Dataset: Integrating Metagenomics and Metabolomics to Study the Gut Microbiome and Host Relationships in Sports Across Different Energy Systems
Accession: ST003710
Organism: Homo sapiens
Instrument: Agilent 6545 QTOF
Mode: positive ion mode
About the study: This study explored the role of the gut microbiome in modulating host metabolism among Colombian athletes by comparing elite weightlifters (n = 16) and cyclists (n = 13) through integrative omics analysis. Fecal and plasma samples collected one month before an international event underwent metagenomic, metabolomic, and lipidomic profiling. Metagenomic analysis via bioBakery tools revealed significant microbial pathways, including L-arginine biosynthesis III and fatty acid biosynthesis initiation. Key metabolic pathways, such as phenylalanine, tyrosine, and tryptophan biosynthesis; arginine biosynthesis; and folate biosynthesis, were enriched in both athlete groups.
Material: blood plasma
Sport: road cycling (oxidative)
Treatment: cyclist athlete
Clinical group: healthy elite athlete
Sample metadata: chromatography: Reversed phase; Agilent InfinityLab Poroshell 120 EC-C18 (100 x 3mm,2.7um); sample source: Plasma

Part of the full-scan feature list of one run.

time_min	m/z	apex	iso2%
17.53	321.316	4.8e4	-
17.53	355.070	1.4e4	-
17.53	254.248	1.1e4	-
17.53	303.305	1.0e4	-
17.53	282.280	1.0e4	-
17.53	240.233	9.6e3	-
17.53	114.091	9.5e3	-
17.53	372.102	9.0e3	-
17.53	226.217	9.0e3	-
17.53	128.107	8.7e3	-
17.54	339.382	2.7e4	-
17.54	849.274	1.9e4	-
17.54	850.272	1.7e4	-
17.54	445.121	1.4e4	-
17.54	212.201	8.7e3	-
17.59	848.273	2.2e4	-
17.59	851.272	9.4e3	-
17.61	904.478	1.3e4	-
17.63	768.592	1.3e5	-
17.63	766.576	7.2e4	-
17.63	459.303	5.0e4	-
17.63	403.241	9.9e3	-
17.63	476.329	8.8e3	-
17.64	818.606	1.2e4	-
17.68	579.499	1.1e4	-
17.68	798.601	8.6e3	-
17.69	786.603	4.9e5	-
17.71	702.215	1.5e4	50
17.73	790.575	2.2e4	-
17.73	743.580	2.1e4	-
17.73	281.051	1.4e4	-
17.73	816.590	9.3e3	-
17.74	758.643	9.2e4	-
17.74	536.166	8.2e4	33
17.74	519.139	1.8e4	34
17.76	804.554	1.3e5	-
17.76	504.109	8.7e3	-
17.77	503.108	1.5e4	-
17.77	746.598	1.3e4	-
17.77	791.578	1.1e4	-
17.77	771.606	1.0e4	-
17.79	742.577	4.6e4	-
17.79	820.527	2.6e4	-
17.81	782.574	1.3e6	-
17.81	794.608	9.5e4	-
17.81	783.640	7.6e4	-
17.81	253.253	9.0e3	-
17.82	619.492	3.8e4	10
17.82	770.600	2.9e4	-
17.82	772.619	1.0e4	-
17.82	706.540	9.0e3	-
17.86	795.611	4.8e4	26
17.86	744.590	4.2e4	-
17.86	281.248	2.7e4	-
17.89	369.352	1.4e4	-
17.92	884.497	1.2e4	68
17.94	116.972	9.0e3	-
17.99	98.961	4.8e4	-
17.99	100.957	1.9e4	-
17.99	478.331	1.2e4	-
17.99	85.943	1.1e4	-
18.01	57.935	1.0e4	-
18.04	75.946	2.7e4	-
18.04	77.941	1.0e4	-
18.24	619.492	1.2e4	16
18.90	453.784	1.3e4	-
18.95	89.940	1.4e4	-
19.05	71.929	3.2e4	-
19.06	363.789	8.6e3	-
19.44	190.872	1.4e4	-
19.46	88.932	3.7e4	-
19.47	72.937	2.4e5	-
19.47	99.948	1.1e5	-
19.47	81.938	3.3e4	-
19.49	73.945	3.4e4	-
19.51	90.948	6.3e4	1
19.51	246.862	1.1e4	-
19.52	105.935	2.3e4	-
19.52	113.964	1.6e4	-
19.52	55.935	1.6e4	-
19.57	106.942	1.1e4	-
19.61	70.942	1.8e4	-
